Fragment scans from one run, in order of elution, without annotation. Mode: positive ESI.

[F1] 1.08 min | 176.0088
(174.150, 6); (158.976, 6); (158.013, 8); (157.961, 8); (156.962, 24)
(155.951, 6); (152.975, 9); (147.958, 6); (147.004, 21); (146.006, 100)
(139.000, 6); (137.999, 8); (137.001, 80); (134.979, 6); (132.957, 7)
(132.144, 7); (125.010, 14); (119.964, 7); (118.114, 8); (117.999, 9)
(117.000, 8); (116.006, 44); (115.952, 10); (108.003, 8); (107.000, 35)
(101.002, 15); (97.995, 33)

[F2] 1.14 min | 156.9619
(155.008, 5); (147.976, 5); (147.005, 13); (146.847, 5); (146.007, 44)
(144.041, 5); (140.990, 5); (139.001, 5); (137.998, 6); (137.001, 31)
(134.979, 5); (133.981, 8); (133.962, 6); (133.028, 8); (126.006, 6)
(125.974, 5); (125.008, 8); (124.973, 5); (117.005, 14); (116.975, 4)
(116.004, 91); (115.972, 5); (113.961, 4); (107.994, 6); (107.000, 100)
(98.995, 12); (97.993, 48); (90.984, 5)

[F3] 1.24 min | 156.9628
(147.005, 12); (146.006, 61); (140.105, 7); (138.996, 10); (138.000, 6)
(137.134, 5); (137.001, 21); (134.975, 8); (134.938, 6); (133.975, 6)
(128.012, 5); (127.003, 5); (125.009, 19); (124.972, 12); (120.000, 6)
(117.000, 14); (116.005, 100); (115.965, 5); (115.920, 5); (115.050, 6)
(113.963, 14); (107.999, 16); (106.999, 78); (106.960, 6); (105.121, 5)
(99.985, 5); (98.992, 6); (97.995, 53)

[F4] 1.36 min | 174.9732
(174.972, 9); (158.966, 9); (158.000, 8); (156.963, 15); (151.005, 5)
(150.019, 9); (147.005, 19); (146.005, 66); (138.952, 14); (137.999, 12)
(137.000, 47); (135.958, 5); (134.979, 7); (134.941, 7); (129.988, 5)
(125.008, 20); (119.999, 5); (118.944, 5); (117.002, 9); (116.004, 100)
(113.970, 5); (112.963, 5); (108.000, 5); (106.999, 81); (100.073, 5)
(98.992, 5); (97.995, 34); (90.995, 5)

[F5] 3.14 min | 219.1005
(219.098, 100); (217.104, 9); (215.051, 5); (213.084, 5); (211.083, 5)
(198.075, 6); (197.037, 5); (196.955, 4); (193.070, 5); (191.140, 14)
(178.945, 5); (175.051, 5); (164.055, 5); (159.119, 5); (159.061, 5)
(158.038, 5); (154.983, 5); (154.097, 5); (150.062, 5); (146.035, 5)
(141.000, 5); (134.956, 5); (134.940, 6); (128.078, 5); (123.080, 5)
(122.060, 8); (107.085, 4); (105.070, 4)

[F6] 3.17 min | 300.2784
(300.278, 100); (288.042, 3); (285.083, 3); (281.170, 3); (277.145, 4)
(263.106, 4); (261.125, 4); (257.240, 3); (243.257, 5); (242.248, 5)
(242.128, 4); (240.988, 3); (228.073, 3); (224.241, 10); (223.135, 5)
(221.108, 3); (221.073, 3); (220.102, 21); (219.097, 12); (202.056, 3)
(199.113, 4); (193.018, 3); (180.027, 3); (173.127, 3); (169.087, 4)
(161.107, 7); (155.076, 3); (140.143, 8)

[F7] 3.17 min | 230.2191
(230.218, 100); (221.156, 3); (220.083, 3); (216.080, 3); (215.075, 4)
(213.095, 3); (209.098, 3); (206.879, 3); (197.083, 3); (195.173, 3)
(193.096, 3); (193.060, 3); (186.069, 3); (182.019, 3); (178.067, 3)
(176.172, 3); (169.100, 3); (168.025, 3); (165.025, 3); (151.098, 4)
(142.084, 3); (135.040, 3); (133.065, 3); (131.084, 3); (123.042, 3)
(95.086, 5)

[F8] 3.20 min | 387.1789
(387.177, 100); (385.159, 18); (369.275, 16); (346.169, 10); (325.136, 10)
(311.164, 13); (308.085, 10); (307.150, 21); (299.056, 10); (291.158, 10)
(289.189, 11); (259.099, 10); (247.071, 10); (205.128, 15); (205.084, 18)
(200.025, 11); (195.098, 22); (176.041, 10); (171.002, 11); (163.108, 9)
(149.091, 10); (147.086, 11); (145.101, 10); (140.077, 9); (139.045, 13)
(135.005, 10); (128.161, 10); (107.048, 10)

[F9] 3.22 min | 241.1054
(241.104, 100); (239.210, 5); (239.132, 5); (239.090, 8); (234.109, 6)
(223.128, 7); (220.101, 5); (207.034, 6); (203.107, 7); (192.082, 5)
(189.061, 6); (183.100, 5); (182.057, 5); (181.089, 5); (180.983, 10)
(175.068, 6); (174.042, 5); (170.038, 6); (166.953, 5); (165.068, 5)
(162.972, 11); (161.093, 7); (154.068, 5); (149.038, 5); (140.148, 5)
(127.037, 5); (119.088, 6); (105.070, 5)

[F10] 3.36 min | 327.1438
(327.143, 100); (325.246, 1); (325.208, 2); (325.175, 1); (325.141, 1)
(325.116, 1); (311.167, 1); (307.184, 1); (299.104, 1); (297.275, 1)
(294.246, 1); (293.173, 1); (289.177, 2); (271.174, 1); (269.151, 1)
(263.126, 1); (261.108, 1); (250.112, 1); (249.148, 1); (235.143, 1)
(223.094, 6); (213.073, 5); (205.084, 1); (195.117, 1); (186.056, 1)
(159.085, 1); (157.099, 1); (135.119, 1)

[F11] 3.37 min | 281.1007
(281.099, 100); (279.156, 5); (279.125, 2); (263.161, 3); (255.135, 2)
(247.130, 3); (245.155, 4); (244.089, 2); (243.122, 2); (235.177, 2)
(219.133, 4); (205.132, 10); (204.949, 2); (204.092, 2); (195.067, 3)
(190.120, 2); (181.067, 2); (179.105, 5); (175.146, 2); (171.117, 3)
(165.125, 2); (160.934, 2); (131.089, 2); (124.975, 2); (121.105, 2)
(121.072, 2); (113.022, 2); (107.085, 2)

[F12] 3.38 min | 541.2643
(541.257, 28); (539.281, 9); (538.416, 8); (525.242, 9); (523.251, 11)
(511.140, 11); (486.182, 9); (481.210, 11); (477.166, 9); (455.184, 11)
(441.174, 13); (418.184, 8); (401.137, 11); (400.170, 9); (332.106, 11)
(329.168, 9); (306.182, 8); (301.109, 8); (282.102, 13); (281.100, 100)
(279.067, 9); (269.057, 9); (235.142, 10); (232.089, 10); (192.068, 8)
(185.040, 10); (158.181, 9); (137.097, 9)

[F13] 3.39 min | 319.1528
(319.152, 100); (317.166, 10); (317.128, 8); (305.105, 6); (303.165, 9)
(300.199, 9); (282.200, 6); (274.115, 8); (261.107, 11); (259.124, 7)
(257.130, 6); (241.115, 8); (240.991, 14); (228.054, 7); (226.127, 6)
(219.124, 6); (188.076, 8); (187.072, 6); (186.137, 6); (177.091, 7)
(162.973, 7); (147.122, 7); (143.086, 6); (136.097, 7); (129.069, 7)
(123.080, 6); (105.072, 11); (95.083, 7)

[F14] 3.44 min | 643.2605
(643.257, 100); (641.332, 6); (626.221, 6); (539.204, 6); (471.174, 16)
(454.170, 8); (453.168, 30); (396.660, 6); (385.148, 14); (369.156, 7)
(367.137, 22); (365.190, 6); (342.155, 6); (327.145, 15); (300.116, 7)
(299.108, 6); (295.113, 9); (289.095, 6); (282.103, 10); (281.099, 19)
(219.104, 7); (213.070, 13); (196.066, 8); (195.087, 7); (195.061, 12)
(176.051, 6); (161.131, 7); (105.074, 7)

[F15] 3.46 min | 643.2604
(643.256, 100); (641.295, 6); (617.273, 6); (557.224, 6); (539.212, 5)
(471.179, 15); (453.173, 17); (386.148, 12); (385.146, 12); (368.140, 10)
(367.134, 35); (352.261, 6); (347.187, 7); (341.154, 5); (329.171, 6)
(325.176, 7); (301.068, 7); (299.106, 15); (283.104, 8); (281.098, 48)
(269.129, 6); (263.099, 5); (260.106, 6); (215.105, 5); (203.067, 5)
(195.061, 14); (179.144, 6); (119.083, 6)

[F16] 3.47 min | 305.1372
(305.137, 100); (303.157, 51); (297.110, 7); (289.183, 12); (287.161, 8)
(271.196, 7); (245.151, 8); (219.098, 11); (213.128, 7); (209.119, 8)
(189.087, 9); (182.108, 7); (179.109, 8); (171.114, 14); (165.053, 7)
(156.085, 7); (137.094, 10); (137.063, 12); (134.089, 8); (133.102, 7)
(125.097, 8); (125.066, 8); (111.082, 7); (109.065, 11); (107.049, 8)
(103.054, 7); (97.032, 7); (96.060, 7)

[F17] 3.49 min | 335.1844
(335.183, 100); (333.205, 21); (333.165, 8); (317.212, 7); (315.193, 12)
(297.178, 10); (275.170, 5); (273.184, 9); (255.175, 6); (255.152, 5)
(243.135, 7); (225.080, 5); (218.130, 5); (212.160, 6); (173.129, 7)
(167.084, 8); (158.071, 5); (153.085, 8); (149.095, 8); (145.097, 7)
(143.089, 6); (141.071, 7); (137.099, 6); (137.062, 5); (135.081, 6)
(131.085, 5); (128.066, 5); (107.091, 7)

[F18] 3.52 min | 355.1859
(355.183, 100); (353.174, 46); (339.107, 8); (337.179, 13); (335.080, 8)
(293.212, 8); (277.138, 14); (269.106, 9); (255.122, 8); (250.134, 8)
(249.105, 8); (230.040, 8); (219.145, 8); (214.987, 8); (195.114, 8)
(193.001, 8); (191.101, 8); (171.122, 9); (167.137, 8); (166.121, 8)
(165.022, 9); (157.104, 9); (157.004, 13); (148.082, 8); (143.020, 9)
(131.087, 9); (117.070, 10); (99.043, 16)

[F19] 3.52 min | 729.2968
(729.291, 100); (727.372, 18); (625.245, 10); (558.217, 11); (539.212, 11)
(472.204, 10); (471.191, 17); (454.168, 12); (453.178, 18); (390.188, 12)
(389.186, 15); (385.142, 12); (371.178, 12); (367.139, 40); (365.197, 10)
(364.039, 11); (363.181, 16); (347.173, 12); (300.106, 14); (299.155, 10)
(299.112, 17); (281.101, 28); (243.094, 14); (233.109, 17); (196.072, 10)
(195.061, 18); (152.985, 10); (105.082, 10)

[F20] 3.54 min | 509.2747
(509.272, 100); (507.329, 6); (507.224, 4); (498.360, 4); (495.215, 4)
(472.698, 3); (462.931, 4); (444.146, 4); (430.689, 4); (429.118, 4)
(411.172, 4); (389.659, 4); (386.699, 4); (293.086, 4); (239.069, 5)
(233.157, 4); (224.099, 4); (223.104, 3); (220.127, 4); (219.101, 4)
(208.121, 5); (177.165, 4); (173.130, 4); (166.090, 5); (159.111, 4)
(154.120, 4); (154.098, 4); (149.099, 4)

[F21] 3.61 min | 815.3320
(815.324, 100); (811.409, 8); (780.722, 7); (666.361, 7); (627.251, 8)
(625.242, 13); (590.072, 7); (557.214, 14); (539.215, 18); (496.217, 7)
(486.304, 7); (471.178, 17); (453.166, 21); (437.186, 13); (432.227, 7)
(385.147, 12); (367.139, 19); (333.195, 7); (331.182, 9); (281.099, 21)
(271.127, 7); (269.152, 13); (241.197, 7); (238.122, 7); (237.081, 10)
(179.115, 8); (159.116, 7); (133.106, 9)

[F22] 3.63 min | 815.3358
(815.325, 100); (811.417, 7); (711.285, 16); (638.166, 7); (633.253, 7)
(626.260, 8); (625.246, 12); (619.302, 7); (565.274, 8); (539.200, 8)
(488.299, 10); (471.178, 27); (453.174, 24); (437.187, 25); (419.183, 12)
(403.245, 8); (367.136, 13); (308.179, 7); (307.139, 8); (301.061, 8)
(297.185, 7); (282.097, 9); (281.095, 31); (245.153, 7); (213.074, 13)
(199.152, 7); (177.056, 7); (159.078, 7)

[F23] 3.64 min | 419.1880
(419.185, 100); (417.224, 20); (417.167, 16); (401.335, 7); (383.717, 8)
(373.152, 7); (342.683, 7); (341.200, 13); (339.191, 13); (281.088, 7)
(267.134, 7); (262.093, 7); (259.130, 7); (257.145, 7); (257.106, 10)
(253.158, 7); (251.145, 7); (243.033, 7); (236.044, 8); (231.095, 17)
(219.095, 17); (186.140, 7); (185.101, 7); (176.982, 7); (173.097, 7)
(151.007, 8); (149.021, 8); (139.037, 7)

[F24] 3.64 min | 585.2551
(585.249, 100); (583.344, 6); (583.282, 9); (569.299, 5); (481.196, 8)
(431.151, 5); (397.183, 5); (395.167, 28); (385.146, 10); (367.131, 8)
(333.129, 5); (321.128, 9); (320.244, 5); (317.169, 5); (310.129, 8)
(309.130, 11); (307.128, 5); (305.209, 6); (305.170, 7); (299.108, 15)
(295.113, 5); (281.100, 8); (252.083, 5); (251.101, 5); (224.090, 7)
(223.092, 15); (213.073, 9); (195.063, 9)

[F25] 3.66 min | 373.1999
(373.197, 100); (371.285, 6); (371.183, 29); (370.289, 5); (355.180, 8)
(327.160, 11); (325.140, 7); (315.200, 5); (313.182, 6); (283.211, 6)
(245.082, 5); (239.179, 6); (230.143, 7); (229.117, 7); (225.134, 5)
(221.082, 5); (217.123, 9); (206.098, 5); (204.080, 5); (200.083, 5)
(191.061, 5); (190.097, 6); (188.075, 6); (151.036, 6); (149.056, 7)
(141.068, 5); (133.102, 6); (109.133, 5)

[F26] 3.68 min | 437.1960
(437.193, 100); (435.260, 11); (435.190, 12); (421.323, 8); (419.225, 13)
(400.287, 8); (371.194, 9); (370.772, 10); (365.175, 8); (359.221, 10)
(357.048, 9); (331.153, 8); (328.163, 9); (324.187, 11); (298.192, 8)
(297.176, 8); (293.124, 9); (280.161, 11); (279.153, 9); (269.125, 11)
(259.727, 10); (239.143, 9); (238.214, 9); (235.128, 11); (213.167, 9)
(181.016, 9); (153.089, 13); (97.032, 9)

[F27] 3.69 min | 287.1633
(287.161, 100); (285.309, 6); (271.170, 7); (269.186, 6); (267.206, 7)
(231.174, 6); (227.200, 6); (217.158, 6); (195.103, 6); (193.118, 6)
(192.098, 6); (185.128, 8); (183.116, 6); (172.087, 7); (171.132, 7)
(166.070, 8); (161.058, 9); (155.110, 6); (145.070, 6); (145.036, 7)
(141.090, 13); (138.056, 6); (137.056, 7); (136.069, 6); (133.067, 6)
(132.089, 7); (69.985, 6); (49.956, 6)

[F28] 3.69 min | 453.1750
(453.174, 100); (434.199, 4); (416.220, 4); (371.175, 4); (367.130, 8)
(325.139, 4); (317.168, 4); (308.131, 4); (301.096, 3); (298.137, 4)
(286.200, 3); (282.105, 5); (281.099, 15); (277.105, 4); (261.157, 4)
(220.015, 3); (213.131, 4); (211.118, 4); (209.049, 4); (206.119, 4)
(203.109, 4); (201.089, 3); (197.115, 4); (195.061, 5); (163.108, 4)
(155.107, 4); (152.088, 3); (117.072, 3)

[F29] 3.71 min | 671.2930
(671.288, 100); (567.231, 17); (509.265, 7); (481.205, 9); (471.177, 12)
(453.174, 8); (395.169, 15); (387.185, 10); (386.165, 8); (381.196, 9)
(375.218, 9); (367.131, 17); (355.301, 9); (349.196, 39); (347.184, 12)
(335.222, 11); (331.183, 8); (313.276, 7); (310.132, 9); (309.130, 17)
(299.114, 13); (281.101, 26); (266.127, 7); (261.124, 8); (249.062, 7)
(221.050, 15); (195.062, 11); (176.086, 8)

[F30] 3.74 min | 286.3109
(286.310, 100); (284.332, 14); (284.290, 17); (268.295, 7); (267.205, 13)
(252.200, 8); (247.168, 9); (243.179, 8); (243.136, 7); (231.165, 7)
(227.143, 7); (227.056, 12); (211.141, 9); (201.168, 7); (195.067, 8)
(192.142, 7); (191.143, 17); (174.999, 8); (163.085, 7); (158.136, 7)
(155.112, 7); (155.082, 7); (145.101, 7); (136.087, 8); (135.077, 7)
(125.100, 9); (123.075, 8); (119.090, 16)

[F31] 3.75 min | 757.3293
(757.325, 100); (653.277, 7); (567.243, 7); (557.218, 21); (539.204, 5)
(523.175, 7); (482.205, 8); (481.204, 12); (472.180, 6); (471.179, 14)
(453.164, 8); (426.226, 5); (396.170, 6); (395.167, 20); (390.182, 5)
(385.146, 9); (368.135, 6); (367.135, 15); (332.161, 5); (310.137, 6)
(309.130, 12); (303.200, 8); (299.107, 8); (281.102, 19); (265.134, 5)
(229.223, 6); (184.093, 5); (110.042, 6)

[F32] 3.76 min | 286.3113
(286.309, 100); (284.329, 11); (284.209, 6); (277.705, 5); (274.131, 6)
(269.298, 6); (269.233, 5); (268.297, 5); (266.286, 5); (251.198, 6)
(241.200, 5); (211.066, 5); (200.063, 5); (191.144, 8); (186.055, 5)
(184.119, 5); (165.046, 5); (161.100, 5); (155.106, 13); (146.088, 5)
(142.082, 4); (136.983, 5); (131.086, 5); (125.115, 6); (123.082, 5)
(109.100, 10); (107.082, 5); (95.089, 5)

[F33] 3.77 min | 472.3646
(472.363, 100); (470.321, 10); (469.247, 28); (457.303, 9); (454.343, 22)
(432.404, 9); (341.176, 9); (318.214, 8); (317.224, 11); (299.200, 9)
(290.217, 9); (287.113, 9); (285.143, 8); (238.229, 8); (237.152, 12)
(236.148, 39); (228.130, 9); (216.097, 14); (209.118, 9); (199.157, 10)
(197.129, 10); (197.042, 9); (171.080, 8); (163.151, 11); (145.102, 8)
(144.089, 9); (135.118, 8); (107.091, 10)

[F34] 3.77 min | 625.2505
(625.247, 59); (621.955, 10); (547.232, 12); (439.218, 12); (368.142, 13)
(367.139, 14); (357.203, 18); (342.203, 22); (341.207, 100); (339.196, 27)
(337.258, 12); (335.205, 12); (333.199, 21); (323.197, 15); (318.209, 14)
(317.208, 32); (315.191, 23); (281.101, 20); (263.099, 10); (249.168, 10)
(247.130, 10); (217.205, 11); (207.098, 18); (195.062, 14); (143.082, 14)
(131.087, 13); (121.103, 11); (119.088, 12)

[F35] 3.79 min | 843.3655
(843.361, 100); (824.508, 7); (743.477, 7); (739.308, 14); (653.267, 7)
(643.252, 15); (567.244, 22); (557.217, 11); (555.310, 7); (539.203, 19)
(513.299, 14); (492.295, 7); (482.206, 8); (481.200, 38); (471.184, 12)
(453.171, 12); (395.164, 15); (385.188, 9); (385.146, 7); (367.135, 22)
(309.127, 17); (301.117, 8); (299.113, 14); (281.100, 10); (233.123, 7)
(223.099, 7); (213.138, 7); (195.054, 9)

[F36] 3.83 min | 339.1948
(339.193, 100); (337.179, 6); (323.199, 12); (309.195, 6); (302.154, 5)
(300.192, 6); (285.084, 5); (283.242, 5); (278.230, 5); (278.184, 5)
(278.113, 5); (277.179, 22); (258.276, 5); (242.283, 7); (231.107, 5)
(185.131, 5); (184.117, 5); (175.110, 5); (171.122, 5); (169.107, 5)
(157.122, 5); (157.099, 5); (139.076, 7); (138.066, 6); (137.061, 7)
(119.087, 5); (109.102, 5); (94.075, 5)

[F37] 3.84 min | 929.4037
(929.397, 100); (826.378, 13); (740.315, 15); (699.402, 12); (687.447, 12)
(653.274, 12); (643.258, 13); (611.267, 12); (610.253, 14); (594.345, 13)
(593.373, 18); (568.247, 15); (567.240, 21); (562.232, 13); (561.350, 12)
(558.244, 12); (557.219, 13); (489.314, 12); (481.205, 13); (453.168, 14)
(417.216, 12); (385.153, 18); (369.178, 12); (325.162, 23); (314.176, 15)
(307.155, 14); (299.109, 14); (281.095, 17)

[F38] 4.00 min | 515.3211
(515.318, 100); (513.344, 3); (497.281, 3); (459.379, 3); (456.440, 4)
(436.270, 4); (435.302, 3); (431.788, 3); (390.225, 3); (338.212, 4)
(333.206, 3); (314.176, 3); (309.099, 3); (303.231, 3); (287.822, 3)
(261.050, 4); (259.075, 4); (252.138, 3); (243.937, 3); (236.120, 3)
(223.132, 3); (223.004, 3); (179.067, 3); (167.177, 3); (165.086, 3)
(162.973, 3); (161.131, 3); (136.124, 4)

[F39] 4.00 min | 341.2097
(341.207, 100); (339.269, 5); (339.189, 23); (325.214, 14); (305.244, 4)
(303.226, 5); (297.299, 5); (265.153, 5); (239.130, 6); (233.041, 5)
(207.085, 6); (197.098, 6); (174.989, 5); (173.132, 5); (164.080, 5)
(164.019, 5); (163.116, 5); (163.076, 6); (161.052, 6); (159.123, 5)
(159.077, 4); (157.101, 5); (156.098, 5); (143.085, 5); (142.075, 5)
(141.072, 6); (135.026, 5); (105.068, 10)

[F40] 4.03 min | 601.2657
(601.265, 100); (599.432, 6); (599.342, 11); (585.436, 7); (582.354, 6)
(579.364, 6); (563.261, 6); (560.332, 6); (449.194, 6); (438.331, 6)
(423.319, 6); (347.230, 6); (343.652, 7); (323.176, 6); (302.234, 6)
(295.176, 6); (286.311, 12); (271.991, 6); (265.134, 7); (250.115, 6)
(249.074, 6); (213.130, 6); (203.067, 7); (175.160, 6); (171.119, 7)
(162.110, 7); (131.071, 6); (125.097, 6)

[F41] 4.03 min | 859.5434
(859.538, 100); (857.465, 30); (856.452, 5); (811.444, 6); (797.400, 8)
(793.431, 9); (772.390, 5); (713.341, 5); (687.344, 7); (630.284, 5)
(611.354, 7); (589.297, 6); (580.268, 5); (563.290, 7); (561.235, 5)
(557.269, 5); (533.234, 7); (516.316, 7); (515.317, 13); (511.237, 5)
(495.242, 5); (493.206, 7); (457.178, 5); (451.302, 5); (419.177, 7)
(402.221, 8); (353.263, 6); (159.081, 5)

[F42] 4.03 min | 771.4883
(771.485, 100); (769.454, 2); (769.353, 2); (768.535, 2); (754.820, 2)
(750.338, 2); (660.206, 2); (627.383, 2); (625.234, 2); (582.718, 2)
(513.361, 2); (501.289, 2); (490.276, 2); (471.289, 2); (457.234, 2)
(450.200, 2); (438.215, 2); (435.216, 2); (419.189, 2); (409.265, 2)
(404.236, 2); (348.112, 2); (342.141, 2); (313.272, 2); (290.140, 2)
(257.113, 2); (233.145, 2); (165.086, 2)

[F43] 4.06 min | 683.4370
(683.433, 100); (681.353, 2); (680.375, 1); (624.287, 1); (622.375, 1)
(602.277, 1); (597.326, 3); (586.356, 1); (584.362, 1); (514.322, 1)
(505.392, 1); (504.337, 1); (491.277, 1); (392.308, 1); (373.166, 1)
(371.158, 3); (369.192, 1); (367.224, 2); (360.214, 1); (357.210, 1)
(341.205, 1); (339.136, 1); (328.219, 2); (276.162, 1); (274.164, 1)
(263.093, 1); (170.040, 1); (169.079, 1)

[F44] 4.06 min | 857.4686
(857.464, 100); (855.573, 10); (855.476, 17); (855.452, 13); (757.379, 17)
(739.363, 10); (672.314, 14); (660.323, 16); (647.303, 14); (629.291, 11)
(607.270, 14); (601.245, 11); (591.259, 13); (589.293, 16); (521.240, 11)
(517.323, 10); (516.322, 23); (515.316, 48); (512.329, 10); (481.194, 12)
(465.224, 10); (461.263, 11); (389.120, 13); (315.104, 19); (301.207, 11)
(271.128, 10); (187.064, 10); (184.073, 12)

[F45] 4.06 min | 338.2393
(327.232, 16); (320.236, 13); (319.229, 16); (307.220, 22); (296.257, 23)
(278.252, 14); (260.247, 13); (258.280, 27); (236.133, 17); (235.129, 100)
(228.173, 14); (222.127, 13); (208.105, 23); (207.098, 45); (206.084, 14)
(195.098, 17); (193.149, 13); (179.083, 14); (178.123, 19); (177.168, 14)
(177.124, 69); (175.144, 13); (158.976, 15); (150.099, 14); (149.093, 15)
(123.122, 24); (109.098, 13); (107.054, 18)

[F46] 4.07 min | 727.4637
(727.460, 100); (725.635, 1); (725.388, 1); (724.463, 1); (694.388, 1)
(693.404, 1); (602.331, 1); (501.200, 1); (497.267, 2); (427.190, 1)
(419.184, 2); (413.184, 1); (413.128, 1); (411.253, 1); (394.238, 1)
(381.208, 1); (332.342, 1); (290.130, 1); (251.000, 1); (243.120, 1)
(209.012, 1); (204.143, 1); (189.131, 1); (163.113, 1); (148.046, 1)
(145.874, 1); (95.087, 1); (93.068, 1)

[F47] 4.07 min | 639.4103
(639.407, 100); (637.453, 2); (637.416, 2); (637.393, 1); (637.355, 1)
(567.310, 1); (554.308, 1); (515.306, 1); (494.264, 1); (477.353, 1)
(407.214, 1); (394.740, 1); (320.170, 1); (302.154, 1); (301.140, 1)
(300.275, 1); (293.103, 1); (282.820, 1); (273.190, 1); (271.153, 1)
(259.118, 1); (225.090, 1); (211.150, 1); (199.103, 1); (198.097, 1)
(197.079, 1); (185.045, 1); (156.074, 1)

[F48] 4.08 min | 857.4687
(857.462, 100); (855.502, 8); (854.496, 10); (757.377, 8); (699.367, 13)
(671.295, 9); (660.340, 7); (659.331, 11); (619.316, 8); (607.268, 9)
(590.259, 8); (589.265, 11); (580.288, 8); (578.259, 9); (577.311, 8)
(567.236, 15); (563.291, 8); (562.289, 9); (537.220, 7); (523.242, 8)
(515.319, 8); (492.260, 7); (465.222, 10); (413.142, 7); (373.116, 9)
(367.186, 7); (305.140, 11); (133.067, 7)

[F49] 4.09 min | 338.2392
(338.237, 15); (319.228, 10); (303.221, 7); (296.253, 6); (295.196, 6)
(292.262, 6); (283.146, 8); (276.241, 7); (261.239, 6); (258.275, 6)
(249.143, 6); (235.130, 10); (227.107, 6); (219.213, 6); (213.164, 7)
(208.103, 9); (207.099, 100); (195.139, 6); (195.098, 7); (193.115, 6)
(166.098, 8); (166.080, 7); (149.127, 8); (138.129, 6); (137.016, 6)
(135.118, 7); (133.102, 6); (125.095, 6)

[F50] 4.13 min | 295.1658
(295.164, 100); (293.151, 7); (281.139, 7); (279.233, 28); (275.250, 7)
(261.224, 8); (257.145, 9); (251.231, 17); (243.213, 7); (233.228, 7)
(225.149, 7); (216.063, 7); (215.177, 7); (202.121, 8); (187.130, 7)
(184.136, 13); (183.136, 41); (179.148, 7); (175.788, 7); (160.135, 16)
(153.129, 7); (149.099, 8); (142.122, 7); (131.085, 7); (122.106, 7)
(109.100, 7); (108.092, 9); (107.079, 12)

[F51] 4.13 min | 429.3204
(429.317, 100); (427.387, 8); (427.300, 14); (426.754, 4); (366.294, 4)
(359.221, 4); (352.161, 5); (325.329, 26); (324.326, 85); (322.207, 5)
(307.684, 5); (307.143, 4); (305.147, 4); (295.164, 5); (282.151, 4)
(275.055, 4); (266.143, 5); (245.120, 4); (233.154, 5); (228.155, 5)
(215.098, 4); (187.070, 5); (166.052, 4); (163.156, 4); (148.987, 4)
(130.873, 4); (117.070, 4); (107.085, 4)

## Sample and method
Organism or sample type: Cyanobacteria
Mass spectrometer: maXis
Preparation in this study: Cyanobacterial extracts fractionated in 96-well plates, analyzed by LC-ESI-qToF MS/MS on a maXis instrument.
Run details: method: LC-ESI-qToF MS/MS, maXis
Project: Cyanobacteria
